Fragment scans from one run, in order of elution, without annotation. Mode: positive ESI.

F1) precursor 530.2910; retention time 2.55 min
m/z (Th)  norm. int.
229.1553  100
155.0809  29
127.0863  29
217.1317  20
284.1099  13
230.1549  11
286.1766  11
383.2350  10
245.1241  9
120.0822  9

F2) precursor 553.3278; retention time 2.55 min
m/z (Th)  norm. int.
229.1526  100
326.2033  86
327.2079  31
212.0995  22
86.0948  20
183.1421  18
211.1357  16
244.1259  10
344.1877  10
439.2869  10

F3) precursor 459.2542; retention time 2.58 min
m/z (Th)  norm. int.
263.1394  100
360.1914  80
169.1344  45
264.1359  9
361.1957  9
197.1273  9
348.1798  8
70.0661  7
217.1347  7
167.1218  7

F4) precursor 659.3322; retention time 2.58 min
m/z (Th)  norm. int.
344.1794  100
169.0960  37
141.0998  28
227.1038  24
345.1817  22
316.1728  20
199.1075  18
229.1434  15
245.1253  15
657.3334  11

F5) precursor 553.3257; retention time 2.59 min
m/z (Th)  norm. int.
229.1522  100
326.2027  69
201.1246  13
439.1856  13
211.1467  10
325.1907  10
230.1591  10
212.1000  9
327.2049  9
167.1178  9

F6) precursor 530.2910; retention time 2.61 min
m/z (Th)  norm. int.
229.1543  100
155.0787  28
286.1722  17
383.2263  15
230.1577  13
217.1322  11
120.0823  10
127.0877  7
245.1270  5
284.1418  5

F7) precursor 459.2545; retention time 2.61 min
m/z (Th)  norm. int.
263.1371  100
360.1900  99
169.1333  46
197.1260  24
361.1958  24
70.0658  17
98.0583  12
364.2324  9
229.1572  8
264.1458  7

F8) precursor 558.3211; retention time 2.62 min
m/z (Th)  norm. int.
360.1921  100
263.1397  89
264.1424  25
361.1908  18
171.1449  12
265.1357  5
199.1419  4
344.1830  4

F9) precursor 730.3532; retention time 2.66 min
m/z (Th)  norm. int.
244.1666  100
730.3554  54
217.1342  34
245.1644  25
340.1289  18
459.1990  15
488.2947  13
354.1762  12
341.1434  11
122.0583  9

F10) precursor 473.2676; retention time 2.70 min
m/z (Th)  norm. int.
229.1522  100
217.1344  25
245.1294  20
120.0783  12
247.0432  10
360.1875  9
263.1338  8
215.1379  8
242.1486  7
319.1371  7

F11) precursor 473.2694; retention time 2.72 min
m/z (Th)  norm. int.
229.1549  100
217.1330  25
245.1293  18
215.1444  12
183.1480  10
218.1372  7
230.1588  6
70.0666  6
120.0806  5
376.2279  5

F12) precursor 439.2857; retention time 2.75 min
m/z (Th)  norm. int.
229.1523  100
183.1492  83
326.2032  66
211.1439  35
327.2109  20
70.0669  14
230.1553  10
86.0966  7
167.1088  7
116.0708  7

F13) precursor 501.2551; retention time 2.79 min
m/z (Th)  norm. int.
230.1141  100
183.1479  32
213.0844  28
337.2251  21
155.0843  19
233.1270  14
245.1299  14
217.1280  14
252.1359  12
261.1245  11

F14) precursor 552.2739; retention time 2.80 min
m/z (Th)  norm. int.
552.2768  100
229.1549  78
439.1907  65
440.1984  32
342.1500  24
296.1524  22
326.1961  21
183.1496  18
149.0682  18
211.1449  16

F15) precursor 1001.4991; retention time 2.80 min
m/z (Th)  norm. int.
594.3216  100
365.2167  84
337.2235  84
230.1145  57
252.1382  40
338.2286  37
183.1491  35
1001.5135  34
366.2233  33
261.1249  25

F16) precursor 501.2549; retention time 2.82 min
m/z (Th)  norm. int.
230.1132  100
155.0847  60
184.0728  44
337.2213  44
229.1019  42
233.1234  42
183.1475  38
252.1360  36
261.1237  34
213.0866  32

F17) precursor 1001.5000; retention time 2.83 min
m/z (Th)  norm. int.
337.2236  100
365.2178  72
230.1142  68
594.3242  62
120.0823  34
155.0809  34
252.1370  24
183.1461  24
261.1227  21
338.2353  20

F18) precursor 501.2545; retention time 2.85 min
m/z (Th)  norm. int.
230.1114  100
213.0857  43
183.1480  37
245.1225  37
252.1336  32
229.1075  29
261.1256  20
155.0762  19
127.0950  15
301.1782  15

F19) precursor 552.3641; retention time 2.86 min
m/z (Th)  norm. int.
229.1507  100
211.1447  51
183.1458  34
439.1887  32
230.1544  19
296.1286  15
70.0654  12
244.1266  10
365.2218  10
326.2018  10

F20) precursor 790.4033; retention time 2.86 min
m/z (Th)  norm. int.
383.2247  100
229.1535  75
286.1729  47
261.1294  33
233.1254  24
217.1286  19
384.2300  19
421.2223  15
530.2865  15
409.1825  15

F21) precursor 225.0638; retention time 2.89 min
m/z (Th)  norm. int.
179.0613  100
207.0575  40
180.0646  33
153.0410  14
208.0425  13
152.0529  13
197.0725  11
170.0549  10
181.0771  10
199.0762  7

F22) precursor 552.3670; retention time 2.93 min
m/z (Th)  norm. int.
229.1534  100
211.1425  63
183.1471  29
324.2282  13
212.1469  8
230.1628  7
70.0647  7
439.2895  6
325.2356  5
231.1559  5

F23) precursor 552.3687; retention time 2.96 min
m/z (Th)  norm. int.
229.1541  100
211.1435  58
183.1473  44
230.1548  23
324.2250  9
439.2840  7
70.0636  5
212.1520  4
296.2245  4

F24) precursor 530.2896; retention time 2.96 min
m/z (Th)  norm. int.
229.1556  100
155.0820  20
302.1518  16
127.0844  14
383.2273  8
230.1501  8
217.1234  7
323.1011  7
393.2538  7
421.7198  6

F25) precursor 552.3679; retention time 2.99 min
m/z (Th)  norm. int.
229.1536  100
211.1438  65
183.1473  16
324.2228  14
212.1433  12
439.2881  9
70.0656  9
230.1570  7
86.0962  7
342.2352  7

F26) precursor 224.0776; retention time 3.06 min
m/z (Th)  norm. int.
179.0599  100
207.0532  30
181.0731  23
180.0607  22
152.0490  9
171.0585  7
197.0624  7
153.0458  6
208.0649  5
115.0497  4

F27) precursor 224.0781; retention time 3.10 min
m/z (Th)  norm. int.
179.0582  100
207.0556  28
180.0653  25
224.0767  8
181.0723  7
197.0696  6
208.0475  5
152.0487  5
153.0406  4
178.0289  4

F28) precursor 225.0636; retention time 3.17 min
m/z (Th)  norm. int.
179.0604  100
207.0547  32
180.0633  32
225.0615  16
197.0699  12
172.0670  9
198.0703  8
212.0611  7
152.0521  6
170.0575  6

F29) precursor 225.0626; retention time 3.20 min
m/z (Th)  norm. int.
179.0590  100
207.0532  39
178.0307  18
225.0641  17
180.0605  17
170.0583  16
171.0522  14
152.0491  12
197.0673  11
128.0452  9

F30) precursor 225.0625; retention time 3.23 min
m/z (Th)  norm. int.
179.0588  100
207.0563  26
225.0646  25
180.0608  17
208.0599  16
152.0464  10
181.0704  8
197.0691  6
175.0702  4

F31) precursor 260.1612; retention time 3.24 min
m/z (Th)  norm. int.
260.1612  100
175.0567  22
172.0737  19
162.0498  15
160.0703  7
198.0970  7
183.0662  7
242.1451  7
176.0668  6
159.0684  6

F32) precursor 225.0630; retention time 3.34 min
m/z (Th)  norm. int.
179.0600  100
207.0548  47
180.0640  19
152.0474  12
197.0712  12
153.0419  8
208.0552  6
171.0536  5
170.0572  4
181.0688  4

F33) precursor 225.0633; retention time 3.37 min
m/z (Th)  norm. int.
179.0603  100
207.0542  37
180.0628  22
225.0650  16
197.0704  16
208.0576  11
153.0444  9
171.0620  8
152.0482  8
181.0650  4

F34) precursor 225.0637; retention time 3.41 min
m/z (Th)  norm. int.
179.0592  100
207.0540  31
180.0631  18
225.0655  13
152.0480  11
197.0709  7
170.0595  4

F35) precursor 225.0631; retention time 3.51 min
m/z (Th)  norm. int.
179.0574  100
207.0518  63
180.0642  27
225.0625  12
152.0446  12
170.0544  11
197.0634  8
208.0653  6
130.0434  5
199.0757  4

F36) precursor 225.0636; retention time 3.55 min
m/z (Th)  norm. int.
179.0584  100
207.0539  44
180.0649  17
225.0619  17
197.0686  8
171.0569  8
154.0661  7
208.0642  7
212.0548  5
183.0528  5

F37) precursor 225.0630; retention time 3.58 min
m/z (Th)  norm. int.
180.0632  100
179.0596  82
207.0563  21
170.0546  10
197.0665  10
181.0686  9
180.1753  8
117.9251  8
158.9863  8
198.0699  7

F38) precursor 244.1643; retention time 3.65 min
m/z (Th)  norm. int.
244.1680  100
159.0694  40
175.0640  25
172.0723  21
242.1465  11
174.0512  9
185.0827  9
187.0678  7
160.0706  7
186.0579  7

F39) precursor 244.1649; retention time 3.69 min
m/z (Th)  norm. int.
244.1665  100
159.0690  60
172.0707  23
175.0617  18
184.0832  15
130.0580  9
146.0593  8
186.0538  8
222.0802  7
199.9220  7

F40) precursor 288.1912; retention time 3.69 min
m/z (Th)  norm. int.
270.1856  100
286.1783  24
268.1644  16
172.0746  15
271.1990  15
288.1939  12
158.0633  11
159.0676  11
213.0735  9
120.0735  8

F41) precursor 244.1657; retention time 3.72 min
m/z (Th)  norm. int.
159.0653  100
172.0728  83
185.0789  50
242.1549  39
160.0732  34
162.0551  34
184.0747  22
175.0616  12
187.1025  11
146.0558  11

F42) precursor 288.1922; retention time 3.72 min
m/z (Th)  norm. int.
270.1823  100
159.0658  38
271.1901  23
172.0752  12
288.1946  11
184.0774  10
286.1732  7
158.0572  7
160.0732  5
186.0842  5

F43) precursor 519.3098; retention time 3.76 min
m/z (Th)  norm. int.
260.1620  100
258.1536  35
259.1526  24
261.1707  19
162.0538  18
219.1741  10
378.9717  9
176.0668  9
185.0855  9
446.2566  9

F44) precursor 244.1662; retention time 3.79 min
m/z (Th)  norm. int.
244.1679  100
159.0676  45
172.0745  18
185.0841  14
184.0733  11
160.0742  10
242.1457  7
173.0738  4
175.0590  3
186.0764  3

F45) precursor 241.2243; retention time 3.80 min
m/z (Th)  norm. int.
159.0678  100
184.0759  91
185.0810  87
172.0761  53
168.0794  22
186.0902  20
167.0754  15
144.0828  14
173.0766  13
104.0586  11

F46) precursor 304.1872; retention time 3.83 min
m/z (Th)  norm. int.
286.1754  100
159.0641  25
287.1808  22
202.0999  13
188.0659  12
184.0750  11
130.1015  10
224.8911  9
262.9293  9
120.0385  8

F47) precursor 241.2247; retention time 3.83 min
m/z (Th)  norm. int.
159.0668  100
184.0747  36
172.0746  23
185.0795  19
173.0910  9
186.0898  8
168.0763  7
214.1261  5
160.0695  5
175.0613  4

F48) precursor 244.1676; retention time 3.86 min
m/z (Th)  norm. int.
244.1687  100
159.0668  36
172.0740  16
160.0698  5
173.0802  4
184.0751  4
185.0767  4
242.1554  2
146.0633  2
188.0624  2

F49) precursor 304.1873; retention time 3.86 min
m/z (Th)  norm. int.
286.1790  100
159.0658  21
287.1793  21
198.0868  17
304.1875  16
176.0659  13
184.0760  11
160.0692  7
172.0703  7
183.0628  7

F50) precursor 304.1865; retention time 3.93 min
m/z (Th)  norm. int.
286.1789  100
198.0921  16
175.0599  15
302.1763  15
284.1608  14
287.1914  13
146.0453  12
186.0563  12
185.0901  11
207.9870  10

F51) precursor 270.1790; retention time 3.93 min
m/z (Th)  norm. int.
270.1828  100
159.0638  24
184.0767  18
185.0799  11
213.1109  10
176.0666  10
158.0555  9
198.0923  9
186.0762  8
197.0754  8

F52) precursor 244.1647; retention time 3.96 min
m/z (Th)  norm. int.
172.0710  100
159.0663  99
186.0615  67
160.0706  42
185.0763  35
154.9851  25
130.0652  23
176.0664  22
188.0753  19
148.9820  19

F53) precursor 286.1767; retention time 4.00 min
m/z (Th)  norm. int.
286.1756  100
198.0896  53
184.0722  45
159.0649  30
172.0716  28
162.0547  18
186.0544  15
226.1183  14
183.0655  14
175.0615  13

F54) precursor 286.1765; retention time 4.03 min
m/z (Th)  norm. int.
286.1801  100
198.0893  86
159.0677  57
184.0719  37
183.0682  33
175.0630  26
240.1369  23
158.0609  22
160.0712  21
130.0652  20

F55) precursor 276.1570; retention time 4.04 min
m/z (Th)  norm. int.
175.0623  100
274.1783  67
147.0647  16
188.0687  15
186.0914  13
159.0711  12
202.0822  12
146.0558  11
178.0456  10
174.0569  10

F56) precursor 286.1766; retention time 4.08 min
m/z (Th)  norm. int.
286.1800  100
159.0655  70
198.0903  43
184.0769  35
172.0723  26
185.0831  20
175.0632  20
176.0665  16
162.0518  14
158.0634  13

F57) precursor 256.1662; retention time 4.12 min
m/z (Th)  norm. int.
175.0619  100
186.0550  49
159.0650  47
256.1701  27
146.0628  25
189.0712  21
147.0640  14
188.0703  13
184.0770  11
172.0768  10

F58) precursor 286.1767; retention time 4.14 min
m/z (Th)  norm. int.
159.0686  100
162.0551  77
198.0909  71
184.0748  62
172.0758  42
158.0595  28
185.0827  21
199.0935  19
186.0608  18
188.0652  17

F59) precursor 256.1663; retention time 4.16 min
m/z (Th)  norm. int.
175.0612  100
186.0537  55
176.0669  28
159.0688  25
172.0713  21
256.1694  13
200.0758  12
184.0762  10
202.0824  10
117.0548  10

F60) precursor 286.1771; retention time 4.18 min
m/z (Th)  norm. int.
286.1780  100
159.0671  67
198.0901  55
184.0758  33
172.0755  23
175.0582  17
212.1053  14
183.0683  14
186.0840  14
199.0928  13

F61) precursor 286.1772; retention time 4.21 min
m/z (Th)  norm. int.
286.1782  100
159.0656  76
198.0896  65
184.0750  47
158.0582  18
175.0622  17
172.0739  16
183.0659  15
174.0527  15
212.1057  14

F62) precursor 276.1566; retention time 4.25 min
m/z (Th)  norm. int.
175.0608  100
274.1805  87
276.1606  27
188.0684  26
176.0671  21
159.0647  16
202.0839  13
273.2019  12
147.0723  8
173.0745  7

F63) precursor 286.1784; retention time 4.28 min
m/z (Th)  norm. int.
286.1797  100
198.0911  55
184.0760  40
159.0667  33
183.0668  14
199.0963  12
162.0536  12
172.0757  12
185.0807  11
158.0598  10

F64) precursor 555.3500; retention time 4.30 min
m/z (Th)  norm. int.
286.1791  100
270.1862  48
272.1961  35
287.1810  17
244.1364  14
288.1936  11
343.1080  9
162.0551  7
271.1831  7
273.2026  7

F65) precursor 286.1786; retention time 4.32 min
m/z (Th)  norm. int.
286.1798  100
198.0900  61
159.0680  55
184.0752  45
172.0744  24
183.0676  18
162.0542  17
158.0581  15
185.0803  14
175.0634  11

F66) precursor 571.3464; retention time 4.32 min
m/z (Th)  norm. int.
286.1790  100
288.2007  41
287.1821  32
289.1979  12
174.9436  10
270.1895  9
174.0763  9
229.1460  8
272.1880  8
465.9666  8

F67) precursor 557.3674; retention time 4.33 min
m/z (Th)  norm. int.
270.1865  100
286.1777  93
272.1962  77
287.1806  23
288.1989  21
274.1774  13
298.2137  11
438.5339  10
273.2173  10
188.0716  9

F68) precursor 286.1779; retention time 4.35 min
m/z (Th)  norm. int.
159.0669  100
286.1787  89
198.0892  44
172.0740  35
184.0756  33
162.0553  25
186.0877  24
175.0613  20
158.0586  20
183.0659  11

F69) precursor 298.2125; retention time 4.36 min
m/z (Th)  norm. int.
298.2155  100
159.0667  62
172.0755  27
296.1972  14
173.0809  10
196.0744  9
198.0889  9
158.0604  9
237.9317  8
187.0850  7

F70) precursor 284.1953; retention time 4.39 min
m/z (Th)  norm. int.
198.0905  100
159.0680  83
284.1956  66
184.0784  55
172.0750  41
162.0542  36
160.0758  31
183.0661  24
175.0676  21
146.0611  19

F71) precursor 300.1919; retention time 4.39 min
m/z (Th)  norm. int.
298.2154  100
159.0672  73
172.0742  60
212.1053  21
198.0885  17
158.0637  16
173.0777  14
132.0429  13
160.0733  12
231.1188  10

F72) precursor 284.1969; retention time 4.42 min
m/z (Th)  norm. int.
198.0904  100
184.0741  87
159.0660  82
172.0749  44
183.0669  23
158.0583  23
160.0727  23
185.0828  22
162.0549  19
186.0575  18

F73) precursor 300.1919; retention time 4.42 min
m/z (Th)  norm. int.
298.2171  100
159.0672  76
172.0779  49
300.1949  35
188.0721  25
173.0801  19
175.0649  16
160.0714  15
158.0596  13
198.0916  13

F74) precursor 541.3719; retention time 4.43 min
m/z (Th)  norm. int.
272.2004  100
270.1853  92
273.2041  11
271.1885  10

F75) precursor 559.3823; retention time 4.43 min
m/z (Th)  norm. int.
272.1992  100
288.1942  96
270.1853  82
271.1905  23
289.1996  20
273.2072  13
286.1769  10

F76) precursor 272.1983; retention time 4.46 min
m/z (Th)  norm. int.
272.2018  100
270.1854  29
159.0672  29
184.0753  21
172.0759  15
185.0816  9
160.0708  4
175.0632  3
173.0809  3
186.0878  3

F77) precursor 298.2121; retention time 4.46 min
m/z (Th)  norm. int.
298.2153  100
159.0676  47
172.0741  21
160.0712  12
184.0764  12
197.0761  10
296.2023  10
158.0560  7
146.0564  6
224.1149  5

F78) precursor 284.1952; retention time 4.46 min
m/z (Th)  norm. int.
184.0748  100
159.0673  85
175.0636  84
198.0902  82
186.0582  59
172.0730  57
284.1978  55
162.0540  49
183.0694  33
185.0821  30

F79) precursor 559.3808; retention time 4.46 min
m/z (Th)  norm. int.
272.2003  100
288.1924  99
270.1850  76
289.1966  12
273.2055  11
271.1887  10
159.0673  7
286.1747  7
274.1948  7
186.0931  6

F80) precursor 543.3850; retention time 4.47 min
m/z (Th)  norm. int.
272.2018  100
270.1815  47
271.1907  20
273.2045  18
288.1955  9
339.0126  7
284.1587  6
447.9422  6
381.3089  6
274.1905  6

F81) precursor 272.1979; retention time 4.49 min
m/z (Th)  norm. int.
272.2017  100
270.1858  46
159.0679  39
184.0752  27
172.0754  20
185.0813  15
186.0873  7
175.0624  6
173.0790  4
160.0719  3

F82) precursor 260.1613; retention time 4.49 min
m/z (Th)  norm. int.
260.1647  100
175.0621  38
186.0554  9
147.0642  8
146.0604  7
258.1525  7
188.0686  7
176.0729  6
162.0517  3
133.0486  3

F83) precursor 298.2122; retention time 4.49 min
m/z (Th)  norm. int.
298.2149  100
159.0688  59
172.0759  48
198.0892  11
160.0707  10
175.0623  9
210.0965  9
173.0807  9
185.0821  6
158.0607  5

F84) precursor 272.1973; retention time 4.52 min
m/z (Th)  norm. int.
270.1854  100
159.0679  98
184.0763  62
172.0755  45
185.0822  30
186.0868  15
173.0792  11
160.0703  8
175.0614  8
168.0793  6

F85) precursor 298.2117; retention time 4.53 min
m/z (Th)  norm. int.
172.0751  100
159.0671  58
173.0790  19
210.0872  19
158.0596  15
200.1044  14
296.2015  13
160.0704  11
184.0737  11
199.0949  11

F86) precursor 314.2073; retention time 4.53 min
m/z (Th)  norm. int.
314.2111  100
159.0655  48
188.0660  23
158.0575  19
184.0747  19
296.2020  16
162.0545  15
176.0665  14
172.0809  13
216.1002  12

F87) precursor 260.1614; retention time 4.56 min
m/z (Th)  norm. int.
260.1651  100
175.0617  71
188.0687  15
186.0542  14
176.0654  9
147.0662  8
146.0595  7
258.1517  6
174.0516  4

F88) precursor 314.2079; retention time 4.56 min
m/z (Th)  norm. int.
159.0669  100
172.0745  62
184.0766  32
198.0891  25
188.0706  23
160.0735  20
196.0752  20
185.0787  20
175.0610  19
186.0915  19

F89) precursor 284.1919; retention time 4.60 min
m/z (Th)  norm. int.
175.0619  100
186.0540  51
146.0596  28
188.0691  20
159.0677  20
174.0558  15
147.0636  11
176.0669  10
200.0708  9
130.0636  8

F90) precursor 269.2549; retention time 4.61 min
m/z (Th)  norm. int.
184.0744  100
159.0683  87
185.0824  75
172.0757  67
168.0804  31
186.0867  24
175.0617  16
214.1265  12
183.0704  11
146.0560  10

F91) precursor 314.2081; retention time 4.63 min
m/z (Th)  norm. int.
314.2107  100
159.0666  66
184.0756  54
172.0757  38
162.0536  24
160.0717  24
158.0587  21
196.0766  20
185.0812  15
296.2010  13

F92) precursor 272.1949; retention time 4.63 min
m/z (Th)  norm. int.
272.1983  100
159.0674  37
270.1830  32
172.0744  23
184.0756  20
185.0818  12
175.0627  12
186.0611  6
168.0817  5
173.0813  5

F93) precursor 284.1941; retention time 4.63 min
m/z (Th)  norm. int.
175.0606  100
186.0538  92
188.0725  44
184.0759  37
174.0531  27
159.0655  25
185.0796  14
158.0614  13
147.0684  13
146.0595  12

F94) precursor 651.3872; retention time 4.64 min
m/z (Th)  norm. int.
171.1369  100
153.1287  49
189.1478  14
135.1191  12
129.0520  11
154.1298  11
85.0232  8
71.0487  7
108.0893  6
382.9905  6

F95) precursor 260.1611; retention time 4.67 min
m/z (Th)  norm. int.
260.1641  100
175.0622  54
186.0553  16
147.0666  15
188.0683  11
176.0639  10
189.0779  7
146.0577  6
159.0688  6
258.1476  5

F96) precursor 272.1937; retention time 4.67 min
m/z (Th)  norm. int.
272.1971  100
270.1834  53
159.0641  25
172.0728  23
175.0614  16
184.0747  15
186.0565  14
160.0654  12
185.0840  9
146.0580  6

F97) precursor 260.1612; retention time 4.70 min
m/z (Th)  norm. int.
260.1638  100
175.0616  36
188.0696  17
146.0582  10
186.0572  8
258.1629  7
147.0646  5
119.0770  4
148.0735  3
118.0707  3

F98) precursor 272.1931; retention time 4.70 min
m/z (Th)  norm. int.
272.1965  100
270.1803  40
175.0603  32
184.0751  28
172.0745  24
159.0703  23
185.0816  12
186.0635  10
130.0678  9
168.0824  8

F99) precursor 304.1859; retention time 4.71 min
m/z (Th)  norm. int.
302.2131  100
175.0637  96
159.0668  56
172.0742  27
212.2336  20
147.0669  19
162.0523  18
174.0531  16
189.0678  14
142.0551  11

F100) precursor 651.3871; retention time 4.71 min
m/z (Th)  norm. int.
153.1268  100
171.1374  90
135.1173  18
136.1169  12
239.0961  12
414.0970  9
275.1090  8
476.4968  8
99.0428  7
293.1348  7

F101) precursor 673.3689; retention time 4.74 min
m/z (Th)  norm. int.
381.2631  100
315.1018  43
503.2416  43
527.3057  25
382.2763  24
411.2103  22
623.3093  20
357.2550  20
400.9603  20
504.2256  19

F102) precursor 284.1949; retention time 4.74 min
m/z (Th)  norm. int.
186.0543  100
175.0600  59
188.0709  35
146.0583  23
200.0676  18
284.1989  14
202.0850  13
147.0682  13
159.0670  11
189.0812  11

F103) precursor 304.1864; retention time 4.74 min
m/z (Th)  norm. int.
175.0625  100
302.2127  66
188.0666  49
159.0673  41
202.0783  18
160.0657  16
176.0608  15
172.0792  11
120.0460  9
154.0114  9

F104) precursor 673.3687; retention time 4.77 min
m/z (Th)  norm. int.
381.2595  100
211.1326  51
315.1045  48
503.2516  31
187.0571  20
382.2672  16
527.3236  16
397.7636  12
212.1267  12
298.1450  12

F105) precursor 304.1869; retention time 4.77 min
m/z (Th)  norm. int.
175.0615  100
304.1909  70
188.0679  52
302.2111  40
202.0824  29
176.0556  21
186.0586  18
192.0619  17
286.1742  17
184.0815  15

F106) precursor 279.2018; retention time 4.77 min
m/z (Th)  norm. int.
219.1732  100
220.1686  20
98.9733  9
261.1252  8
134.0800  8
176.0674  8
172.9520  7
175.0512  7
189.0702  7
217.0772  6

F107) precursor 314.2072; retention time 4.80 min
m/z (Th)  norm. int.
314.2108  100
159.0672  51
172.0738  33
198.0917  25
188.0677  16
184.0773  15
162.0553  15
175.0614  13
183.0703  12
160.0698  11

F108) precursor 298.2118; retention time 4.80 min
m/z (Th)  norm. int.
298.2158  100
159.0685  34
172.0764  33
296.2000  14
184.0770  11
185.0822  11
176.0697  10
198.0932  7
196.0773  6
210.0934  5

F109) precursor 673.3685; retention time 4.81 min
m/z (Th)  norm. int.
673.3707  100
315.0976  58
381.2664  51
211.1272  30
503.2448  21
527.3156  20
319.1385  14
263.0446  9
382.2710  9
359.0528  9

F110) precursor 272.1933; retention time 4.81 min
m/z (Th)  norm. int.
159.0671  100
270.1838  69
184.0741  54
172.0743  52
186.0648  44
175.0617  34
185.0813  31
188.0659  26
146.0642  24
160.0767  22

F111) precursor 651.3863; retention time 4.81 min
m/z (Th)  norm. int.
153.1272  100
171.1377  91
95.0872  16
189.1457  11
172.1398  11
153.0541  10
129.0575  9
154.1286  9
239.0916  9
275.1110  8

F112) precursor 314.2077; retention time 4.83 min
m/z (Th)  norm. int.
314.2122  100
198.0908  27
184.0740  20
159.0694  16
172.0738  15
188.0692  10
175.0618  8
183.0693  7
162.0550  7
146.0588  7

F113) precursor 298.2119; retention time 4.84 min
m/z (Th)  norm. int.
159.0666  100
184.0755  52
172.0754  51
296.2004  35
185.0835  24
210.0942  16
186.0906  13
173.0841  12
146.0628  11
198.0921  10

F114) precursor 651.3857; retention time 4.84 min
m/z (Th)  norm. int.
171.1375  100
153.1278  100
257.0995  11
135.1175  10
239.0866  10
189.1447  9
172.1403  7
111.1170  6
293.1235  6
97.0613  6

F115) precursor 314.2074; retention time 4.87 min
m/z (Th)  norm. int.
314.2107  100
172.0751  33
175.0638  31
312.2267  30
198.0901  24
159.0653  22
176.0666  19
174.0527  17
184.0707  16
188.0680  13

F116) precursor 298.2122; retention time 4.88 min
m/z (Th)  norm. int.
159.0678  100
172.0755  67
184.0772  62
185.0823  27
198.0924  26
186.0914  20
296.1973  17
160.0697  13
168.0812  12
210.0901  11

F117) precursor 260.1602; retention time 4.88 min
m/z (Th)  norm. int.
260.1624  100
175.0623  35
176.0676  14
147.0687  8
186.0542  7
148.0660  6
93.0533  5
198.0796  5
162.0556  5
158.0640  4

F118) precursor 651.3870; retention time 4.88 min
m/z (Th)  norm. int.
153.1270  100
171.1376  88
135.1171  19
154.1320  17
189.1471  15
239.0911  14
172.1396  8
257.1031  8
136.1216  7
171.0680  7

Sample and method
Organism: Pseudomonas aeruginosa
Instrument: microTOF LC
This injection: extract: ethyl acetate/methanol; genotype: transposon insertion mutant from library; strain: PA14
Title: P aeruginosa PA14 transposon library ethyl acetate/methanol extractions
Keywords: proteomics
MassIVE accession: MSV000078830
